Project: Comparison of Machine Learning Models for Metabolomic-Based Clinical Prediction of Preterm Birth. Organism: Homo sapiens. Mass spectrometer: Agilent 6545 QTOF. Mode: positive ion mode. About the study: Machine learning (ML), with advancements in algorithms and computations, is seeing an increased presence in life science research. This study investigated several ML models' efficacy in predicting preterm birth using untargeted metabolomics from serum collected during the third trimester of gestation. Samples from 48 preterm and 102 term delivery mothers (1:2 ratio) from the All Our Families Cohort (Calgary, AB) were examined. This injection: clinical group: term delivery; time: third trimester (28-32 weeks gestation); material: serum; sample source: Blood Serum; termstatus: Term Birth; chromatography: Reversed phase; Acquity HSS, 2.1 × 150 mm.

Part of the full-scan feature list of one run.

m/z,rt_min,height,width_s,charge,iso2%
344.241,10.32,1.6e3,3,1,-
431.313,10.32,1.5e3,4,-,-
371.178,10.32,1.1e3,3,-,-
826.556,10.32,8.7e2,12,-,-
541.342,10.32,4.8e3,13,2,-
345.166,10.32,9.6e2,4,-,-
424.271,10.33,5.6e3,11,2,-
538.866,10.33,3.3e3,12,2,-
825.552,10.33,2.1e3,11,-,-
259.631,10.33,1.1e3,4,2,-
542.345,10.33,9.7e2,13,-,-
820.596,10.33,9.3e2,12,1,-
421.793,10.34,2.5e3,11,1,-
592.409,10.34,1.1e3,9,-,-
665.441,10.34,8.3e2,3,1,-
680.430,10.34,7.8e2,13,1,-
502.288,10.34,1.7e3,4,1,-
591.406,10.35,4.5e3,8,-,-
658.918,10.35,9.1e2,11,2,-
438.296,10.36,2.1e3,4,1,-
621.416,10.36,1.3e3,4,1,-
178.088,10.37,1.6e3,3,2,-
586.450,10.37,1.3e3,9,1,-
425.278,10.37,9.2e2,10,-,-
331.187,10.37,3.9e3,4,1,-
658.417,10.38,1.3e3,12,1,-
333.166,10.38,1.0e3,4,-,-
655.939,10.38,9.5e2,12,-,-
194.593,10.38,3.1e3,3,2,-
577.391,10.38,2.2e3,2,1,-
399.174,10.38,1.2e3,4,-,-
519.331,10.39,4.6e3,14,-,-
249.184,10.39,2.1e3,4,1,-
572.434,10.39,1.2e3,4,1,-
367.244,10.39,9.2e2,4,-,-
528.408,10.40,1.7e3,5,1,-
285.153,10.40,5.7e3,4,2,-
427.267,10.40,9.0e2,4,-,-
739.421,10.40,8.3e2,3,-,-
294.139,10.41,1.2e3,4,2,-
575.315,10.41,3.7e3,3,1,-
569.301,10.41,3.0e3,4,1,-
776.570,10.41,1.2e3,10,-,-
545.826,10.41,1.2e3,3,-,-
290.638,10.42,1.6e3,6,-,-
587.271,10.42,1.0e3,4,1,48
489.338,10.43,5.9e3,4,1,-
781.526,10.43,3.3e3,10,-,-
484.382,10.43,3.0e3,4,1,-
104.106,10.43,2.8e3,5,-,-
288.640,10.43,1.3e3,5,-,-
606.305,10.43,1.2e3,6,1,-
341.207,10.43,9.7e2,7,-,-
482.359,10.43,5.4e3,6,1,-
289.640,10.43,3.5e3,5,2,-
516.853,10.43,3.5e3,13,2,-
612.323,10.43,1.6e3,5,1,-
508.337,10.43,9.7e2,14,-,-
629.312,10.43,8.9e2,5,-,-
263.197,10.43,8.7e2,16,-,-
247.226,10.44,1.4e3,4,-,-
502.325,10.44,1.3e3,4,1,-
633.926,10.44,1.5e3,13,2,-
260.657,10.44,9.7e2,5,2,-
440.357,10.45,2.7e3,4,1,-
519.832,10.45,2.2e3,15,-,-
636.905,10.45,1.1e3,13,2,-
480.343,10.45,3.0e3,5,1,-
308.278,10.45,1.9e3,4,-,-
291.252,10.45,1.6e3,4,-,-
782.529,10.45,1.4e3,10,-,-
396.330,10.46,2.0e3,5,1,-
329.207,10.46,1.5e3,5,1,-
451.229,10.46,1.0e3,3,1,-
402.257,10.46,2.7e3,14,2,-
317.208,10.46,1.0e3,5,-,-
352.304,10.47,2.1e3,4,1,-
636.404,10.47,1.6e3,14,-,-
335.278,10.48,1.1e3,5,-,-
520.334,10.48,9.4e2,15,-,-
545.378,10.49,1.0e3,3,1,-
504.350,10.49,5.1e3,4,1,8
353.228,10.49,9.4e2,4,-,-
497.243,10.50,2.3e3,3,1,-
175.111,10.50,1.2e3,4,-,-
257.174,10.50,1.1e3,3,-,-
300.089,10.50,9.3e2,4,-,-
361.130,10.50,7.8e2,5,-,-
249.124,10.50,4.8e3,4,2,-
575.332,10.50,4.5e3,3,1,6
203.106,10.50,3.9e3,4,1,-
277.179,10.50,3.5e3,4,1,-
503.257,10.50,3.1e3,3,1,-
441.283,10.50,2.6e3,3,1,-
199.093,10.50,2.0e3,4,2,-
258.111,10.50,1.3e3,4,2,-
259.063,10.50,1.2e3,3,-,-
271.189,10.50,1.1e3,4,-,-
515.213,10.50,1.1e3,4,1,33
318.062,10.50,9.7e2,4,-,-
570.377,10.50,9.3e2,3,1,-
165.054,10.50,8.9e2,4,-,-
367.147,10.51,9.5e2,4,-,-
315.135,10.51,4.9e3,5,1,-
497.819,10.51,2.8e3,13,-,-
331.223,10.51,1.7e3,8,1,-
57.069,10.51,1.4e3,5,-,-
178.580,10.51,9.8e2,4,-,-
497.318,10.53,5.5e3,12,-,-
614.892,10.53,1.5e3,13,-,-
547.380,10.54,2.3e3,9,-,-
443.182,10.54,1.1e3,15,-,-
494.840,10.55,3.8e3,13,1,-
611.913,10.55,1.8e3,13,-,-
498.321,10.55,1.0e3,12,-,-
380.244,10.55,9.7e2,10,-,-
737.500,10.55,4.4e3,11,-,-
614.391,10.55,2.2e3,13,-,-
612.415,10.56,1.1e3,13,-,-
140.951,10.57,1.7e3,66,-,-
495.341,10.57,1.8e3,13,-,-
510.353,10.58,8.8e2,6,1,-
581.366,10.58,8.4e2,3,-,-
486.326,10.58,7.9e2,13,-,-
738.503,10.59,1.4e3,11,1,-
463.264,10.59,8.1e2,3,-,-
589.900,10.59,2.2e3,12,-,-
732.545,10.59,1.1e3,10,-,-
537.337,10.60,1.1e3,4,1,-
592.378,10.61,3.0e3,14,1,-
298.346,10.61,9.9e2,41,-,-
493.311,10.62,1.2e3,4,1,-
361.233,10.63,1.6e3,4,1,-
475.305,10.64,5.9e3,12,2,-
449.285,10.64,1.3e3,4,1,-
399.198,10.64,1.3e3,4,1,-
590.401,10.64,1.5e3,13,-,-
317.208,10.64,1.1e3,4,-,-
335.182,10.65,1.6e3,3,-,-
592.879,10.65,1.6e3,13,-,-
405.259,10.65,1.4e3,4,-,-
236.164,10.65,4.3e3,4,1,-
178.580,10.65,1.8e3,4,-,-
472.827,10.66,4.0e3,12,2,-
199.093,10.66,9.6e2,5,2,-
399.249,10.66,3.9e3,3,1,-
277.179,10.66,3.1e3,3,-,-
464.312,10.66,1.7e3,6,-,-
262.143,10.66,1.0e3,4,-,-
365.134,10.69,2.4e3,8,-,-
283.223,10.70,2.0e3,6,-,-
311.197,10.72,1.3e3,7,1,-
510.354,10.72,8.6e2,6,-,-
570.364,10.72,3.9e3,12,2,-
688.518,10.72,1.1e3,10,1,-
568.388,10.73,1.5e3,14,2,-
693.474,10.74,3.5e3,10,1,-
571.367,10.74,8.9e2,11,-,-
70.991,10.74,2.2e3,113,-,-
327.249,10.74,2.0e3,10,-,-
503.353,10.74,8.2e2,7,1,-
567.887,10.75,2.4e3,14,1,-
371.275,10.75,1.2e3,16,1,-
883.593,10.75,9.6e2,11,1,-
453.291,10.76,4.8e3,12,-,-
508.374,10.76,2.6e3,5,-,-
354.263,10.77,1.3e3,4,1,-
326.231,10.77,1.1e3,4,-,-
450.814,10.78,2.9e3,12,2,-
453.793,10.78,2.4e3,11,2,-
567.349,10.80,4.7e3,5,1,7
665.926,10.80,7.9e2,13,2,-
335.124,10.81,2.4e3,4,1,-
545.874,10.82,2.7e3,13,-,-
281.171,10.82,1.2e3,5,-,-
548.853,10.82,1.9e3,12,-,-
546.375,10.83,1.7e3,13,2,-
295.166,10.84,9.5e2,4,-,-
548.353,10.85,3.7e3,13,-,-
662.947,10.85,9.2e2,12,1,-
665.425,10.85,1.0e3,15,-,-
409.197,10.86,2.7e3,3,1,-
549.356,10.87,8.0e2,13,-,-
428.800,10.88,1.7e3,12,2,-
431.780,10.88,1.6e3,11,2,-
379.186,10.89,4.5e3,3,1,-
649.448,10.89,2.0e3,9,1,-
643.411,10.89,1.4e3,13,2,-
431.278,10.90,3.0e3,12,1,-
354.262,10.91,1.7e3,3,1,-
157.083,10.91,1.3e3,80,-,-
640.934,10.91,1.2e3,13,2,-
309.205,10.91,1.7e3,4,-,-
839.568,10.91,1.4e3,11,-,-
319.223,10.91,1.4e3,8,1,-
389.264,10.91,8.0e2,9,-,-
567.348,10.92,3.1e3,3,-,-
326.231,10.92,1.7e3,3,-,-
518.367,10.92,1.3e3,3,1,-
69.994,10.92,5.2e3,111,-,-
695.396,10.92,4.9e3,3,1,8
490.335,10.92,3.5e3,3,1,-
517.273,10.92,1.8e3,2,1,-
269.247,10.92,8.3e2,4,-,-
690.439,10.92,8.1e2,3,1,-
339.156,10.93,3.2e3,4,1,43
124.964,10.93,1.2e3,115,-,-
239.130,10.93,8.6e2,4,-,-
465.244,10.93,1.0e3,5,-,-
369.127,10.93,8.0e2,2,-,-
279.158,10.95,5.9e3,4,1,-
579.290,10.96,2.0e3,4,1,-
523.861,10.96,2.8e3,13,-,-
409.197,10.97,2.4e3,5,1,-
324.216,10.97,2.1e3,4,-,-
526.339,10.97,3.6e3,13,2,-
621.399,10.97,1.5e3,13,-,-
411.092,10.97,1.5e3,4,1,-
524.363,10.98,1.5e3,16,-,-
621.900,11.01,1.2e3,12,2,-
313.212,11.01,1.0e3,17,-,-
315.228,11.01,1.4e3,8,-,-
618.921,11.02,1.4e3,13,-,-
380.189,11.02,1.2e3,6,-,-
354.262,11.03,1.6e3,4,1,-
619.422,11.03,1.0e3,13,-,-
409.766,11.03,8.8e2,10,-,-
379.186,11.04,5.4e3,5,-,-
309.205,11.04,1.7e3,4,1,-
409.264,11.05,2.0e3,12,-,-
353.207,11.05,1.5e3,4,1,-
547.379,11.05,9.3e2,5,1,-
795.542,11.07,1.4e3,11,-,-
498.398,11.07,7.8e2,4,-,-
504.326,11.08,3.6e3,12,2,-
503.353,11.08,1.6e3,4,-,-
501.848,11.09,2.7e3,13,2,-
331.222,11.09,2.1e3,5,1,-
327.229,11.09,3.2e3,4,1,-
599.386,11.11,1.9e3,13,2,-
605.421,11.11,9.5e2,9,-,-
597.409,11.11,9.2e2,15,2,-
459.327,11.11,2.6e3,4,1,-
415.301,11.12,4.4e3,4,1,-
371.275,11.13,5.9e3,4,1,-
186.583,11.14,1.6e3,3,-,-
596.908,11.14,1.4e3,13,-,-
297.239,11.14,9.5e2,11,-,-
581.364,11.17,3.8e3,7,1,-
479.835,11.20,2.1e3,12,-,-
751.515,11.20,1.4e3,11,1,-
575.396,11.20,9.8e2,14,2,-
577.874,11.21,1.1e3,12,2,-
482.313,11.22,3.2e3,11,2,-
361.176,11.22,1.5e3,6,1,-
480.336,11.22,1.0e3,12,2,-
545.306,11.23,1.3e3,4,1,-
91.007,11.24,1.2e3,95,-,-
577.372,11.25,1.7e3,14,-,-
574.894,11.25,1.6e3,14,-,-
349.176,11.28,1.1e3,4,-,-
201.975,11.29,1.0e3,87,-,-
391.186,11.30,9.3e2,15,-,-
753.437,11.31,1.3e3,3,1,-
211.111,11.31,1.0e3,4,-,-
439.187,11.32,2.0e3,4,1,33
535.322,11.32,9.0e2,3,1,-
385.168,11.32,7.8e2,4,-,-
223.988,11.33,1.2e3,103,-,-
504.349,11.33,9.9e2,7,-,-
532.382,11.34,1.1e3,4,-,-
524.369,11.35,2.2e3,6,1,-
321.239,11.35,1.8e3,5,1,-
555.359,11.35,1.7e3,13,2,-
409.254,11.35,9.9e2,7,-,-
546.350,11.35,8.2e2,6,-,-
458.323,11.35,7.8e2,11,-,-
460.299,11.36,2.0e3,12,2,-
552.881,11.36,1.5e3,13,2,-
505.348,11.37,8.4e2,6,-,-
457.821,11.38,1.4e3,12,-,-
650.420,11.40,8.9e2,10,-,-
707.489,11.42,9.1e2,10,-,-
361.176,11.43,1.4e3,4,-,-
313.213,11.45,5.7e3,4,1,-
479.260,11.45,3.5e3,3,1,-
605.421,11.45,8.1e2,6,-,-
327.228,11.46,1.4e3,4,1,-
718.472,11.47,9.6e2,4,-,-
723.427,11.48,3.9e3,4,1,11
533.346,11.49,1.6e3,12,2,-
556.439,11.49,8.3e2,6,-,-
531.369,11.49,9.0e2,15,-,-
303.230,11.51,1.3e3,5,1,-
182.961,11.51,1.0e3,101,-,-
353.172,11.51,9.9e2,4,-,-
561.396,11.51,9.7e2,6,-,-
530.869,11.51,1.5e3,12,-,-
628.406,11.51,8.3e2,14,1,-
325.212,11.52,2.8e3,5,1,-
512.414,11.52,8.0e2,6,-,-
743.395,11.52,1.2e3,3,1,-
517.369,11.52,9.8e2,6,1,-
438.286,11.53,1.1e3,13,-,-
595.380,11.54,9.2e2,4,1,-
103.955,11.55,4.3e3,117,-,-
233.189,11.55,1.5e3,3,-,-
429.317,11.56,1.0e3,6,-,-
473.343,11.56,1.2e3,5,-,-
512.502,11.58,3.8e3,6,1,-
511.835,11.61,8.1e2,11,-,-
606.393,11.62,9.6e2,14,2,-
511.333,11.63,1.4e3,13,-,-
603.915,11.64,8.5e2,13,-,-
508.856,11.65,1.3e3,13,-,-
228.232,11.68,1.4e3,4,-,-
549.338,11.71,2.2e3,3,1,-
493.275,11.73,3.1e3,4,1,-
584.380,11.73,7.9e2,13,-,-
523.322,11.75,9.5e2,4,1,-
315.228,11.77,2.5e3,4,1,-
297.239,11.77,2.0e3,5,1,-
341.265,11.77,1.4e3,4,1,-
199.169,11.78,2.6e3,4,1,-
111.116,11.78,1.8e3,4,-,-
332.278,11.78,9.9e2,6,-,-
481.348,11.80,1.2e3,3,-,-
489.320,11.80,9.6e2,14,-,-
486.843,11.82,8.6e2,13,-,-
313.233,11.83,8.7e2,4,-,-
781.469,11.83,1.4e3,4,1,-
465.354,11.83,1.0e3,4,-,-
303.230,11.83,8.2e2,3,-,-
359.150,11.85,9.1e2,4,-,-
466.533,11.90,2.8e3,7,1,-
118.122,11.91,1.6e3,151,-,-
472.304,11.91,9.3e2,3,-,-
449.227,11.92,1.2e3,4,1,-
609.395,11.92,1.7e3,3,1,-
335.150,11.93,2.3e3,4,1,32
709.411,11.93,1.0e3,3,1,-
473.286,11.94,2.5e3,4,1,15
279.231,11.94,7.9e2,5,-,-
496.361,11.96,8.4e2,4,-,-
540.533,11.98,4.7e3,6,1,-
421.254,11.99,8.7e2,5,-,-
355.280,12.00,1.7e3,8,1,-
311.254,12.01,2.8e3,7,1,-
773.440,12.03,1.1e3,3,-,-
609.395,12.03,9.3e2,4,1,-
751.459,12.03,5.3e3,3,1,8
489.353,12.03,5.1e3,4,1,-
511.335,12.03,1.7e3,3,1,-
746.502,12.03,8.8e2,3,1,-
509.380,12.04,5.7e3,3,1,-
531.364,12.04,2.6e3,3,1,-
326.161,12.04,1.4e3,5,-,-
497.283,12.04,9.3e2,3,1,-
415.304,12.04,4.3e3,3,1,-
475.301,12.04,3.6e3,3,1,-
527.255,12.04,2.5e3,3,1,-
397.293,12.04,2.0e3,3,1,-
533.380,12.04,2.0e3,5,1,-
257.174,12.04,1.5e3,3,-,-
463.337,12.04,1.2e3,4,1,-
421.109,12.04,1.1e3,3,-,-
485.320,12.04,1.1e3,4,-,-
470.346,12.04,8.8e2,3,-,-
226.951,12.05,2.9e3,4,-,-
491.368,12.05,1.6e3,4,1,-
90.976,12.05,1.5e3,3,-,-
513.352,12.05,1.2e3,4,1,-
227.200,12.05,7.9e2,4,-,-
923.531,12.05,9.1e2,4,1,-
557.378,12.05,8.9e2,4,-,-
537.339,12.06,3.0e3,4,1,-
487.338,12.06,2.0e3,5,1,-
507.364,12.06,1.4e3,6,1,-
575.409,12.06,1.0e3,5,-,-
535.395,12.06,9.0e2,3,1,-
555.362,12.06,8.1e2,4,-,-
461.322,12.07,1.5e3,4,-,-
795.485,12.07,2.8e3,5,1,14
485.111,12.07,2.6e3,3,1,25
507.292,12.08,3.6e3,5,1,-
475.337,12.08,1.4e3,6,1,-
531.376,12.08,1.3e3,4,-,-
532.381,12.08,7.9e2,4,-,-
502.336,12.09,8.3e2,4,-,-
487.356,12.10,1.1e3,6,1,-
526.429,12.10,9.9e2,7,-,-
530.365,12.11,8.6e2,5,-,-
123.091,12.12,3.0e3,253,-,-
105.953,12.14,1.8e3,116,-,-
443.332,12.14,1.3e3,6,1,-
124.087,12.15,2.1e3,53,-,-
399.306,12.15,8.8e2,6,-,-
122.096,12.17,1.5e3,144,-,-
100.075,12.18,7.8e2,98,-,-
541.311,12.19,1.1e3,3,1,-
